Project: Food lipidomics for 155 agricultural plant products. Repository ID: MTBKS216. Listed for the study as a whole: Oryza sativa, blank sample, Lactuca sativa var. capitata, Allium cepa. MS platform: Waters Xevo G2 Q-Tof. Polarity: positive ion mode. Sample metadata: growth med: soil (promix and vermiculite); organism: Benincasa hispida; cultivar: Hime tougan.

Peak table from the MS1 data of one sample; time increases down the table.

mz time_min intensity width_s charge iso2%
846.8048 9.49 3.9e2 1 - -
782.5707 9.49 3.6e2 6 - -
907.5129 9.49 3.6e2 7 - -
183.1479 9.49 9.4e2 12 - -
125.1059 9.49 8.8e2 3 - -
993.8280 9.49 7.1e2 2 - -
870.8024 9.49 3.2e2 6 - -
129.1040 9.49 4.4e2 1 - -
338.3483 9.49 3.3e2 3 - -
171.1455 9.50 8.5e2 3 - -
893.5485 9.50 7.6e2 2 - -
932.8584 9.50 5.6e2 5 1 -
980.8627 9.50 4.4e2 2 - -
142.1208 9.50 4.1e2 2 - -
395.3687 9.50 3.6e2 2 - -
279.0941 9.50 3.5e2 2 - -
199.1703 9.50 3.5e2 2 - -
992.8337 9.50 1.3e3 4 - -
624.6708 9.50 4.8e2 1 - -
980.8808 9.50 3.7e2 3 - -
872.5765 9.51 1.1e3 12 1 -
992.8552 9.51 1.1e3 2 1 -
830.7786 9.51 1.0e3 3 - -
139.1263 9.51 5.8e2 3 - -
871.8101 9.51 4.5e2 2 - -
756.5483 9.51 4.4e2 3 - -
207.1539 9.51 3.6e2 3 - -
780.5629 9.51 3.2e2 3 - -
149.9329 9.51 7.6e2 2 - -
859.7953 9.51 6.9e2 3 - -
663.6797 9.51 6.2e2 4 - -
831.7400 9.51 5.0e2 2 - -
866.8375 9.51 3.2e2 2 - -
1006.8699 9.51 3.1e2 4 - -
894.5347 9.52 5.5e2 3 - -
716.5035 9.52 3.7e2 3 - -
824.7517 9.52 3.5e2 2 - -
129.1001 9.52 3.4e2 3 - -
878.8043 9.52 3.2e2 2 - -
782.7745 9.52 9.6e2 5 - -
1034.8875 9.52 4.3e2 6 - -
785.7365 9.52 3.7e2 5 - -
866.8192 9.52 3.2e2 3 1 -
536.4318 9.53 1.2e3 3 - -
537.4412 9.53 7.5e2 4 - -
786.7345 9.53 5.0e2 2 - -
691.5080 9.53 4.2e2 2 - -
831.7833 9.53 7.9e2 3 - -
713.4961 9.53 4.1e2 1 - -
758.5609 9.53 3.8e2 1 - -
830.7971 9.54 1.5e3 2 - -
688.4882 9.54 7.3e2 5 - -
907.6576 9.54 8.0e2 3 - -
151.1233 9.54 6.1e2 8 - -
819.7652 9.54 5.8e2 3 - -
1051.9340 9.54 4.8e2 3 - -
896.8599 9.54 4.7e2 1 - -
327.2971 9.54 3.6e2 3 - -
897.8508 9.54 3.5e2 3 - -
992.8483 9.54 7.8e2 3 - -
427.3764 9.54 5.9e2 4 - -
872.5917 9.54 5.9e2 3 - -
710.4927 9.54 5.5e2 1 - -
794.7979 9.54 4.5e2 2 - -
808.8080 9.55 1.2e3 4 - -
892.8225 9.55 5.8e2 2 - -
861.8282 9.55 4.9e2 4 - -
847.8102 9.55 4.7e2 2 - -
832.7977 9.55 3.7e2 4 - -
859.8141 9.55 1.4e3 3 - -
909.8227 9.55 1.1e3 6 - -
830.7853 9.55 9.6e2 2 - -
836.8229 9.55 3.9e2 3 - -
874.8494 9.55 3.7e2 3 - -
671.4654 9.55 3.4e2 4 - -
1050.9124 9.55 3.2e2 2 - -
1426.3909 9.56 8.2e2 2 1 -
894.5440 9.56 5.6e2 6 - -
909.8541 9.56 4.8e2 4 - -
831.7991 9.56 4.3e2 2 - -
873.8341 9.56 4.3e2 3 - -
823.8207 9.57 1.7e3 5 1 -
778.8023 9.57 7.8e2 2 - -
758.5739 9.57 6.5e2 2 - -
824.7345 9.57 4.6e2 4 - -
1424.3848 9.57 3.9e2 3 - -
892.5316 9.57 3.5e2 2 - -
562.5356 9.57 3.4e2 2 - -
871.5666 9.57 1.8e3 7 - -
909.6517 9.57 6.4e2 1 - -
1050.9353 9.57 5.4e2 1 - -
137.1091 9.57 3.8e2 7 - -
859.8030 9.58 1.6e3 5 - -
1429.3930 9.58 3.8e2 2 - -
716.5347 9.58 3.6e2 5 - -
199.1658 9.58 3.4e2 2 - -
892.8436 9.58 3.2e2 3 - -
907.6181 9.58 3.1e2 3 - -
712.4826 9.58 7.7e2 6 - -
155.1178 9.58 5.6e2 2 - -
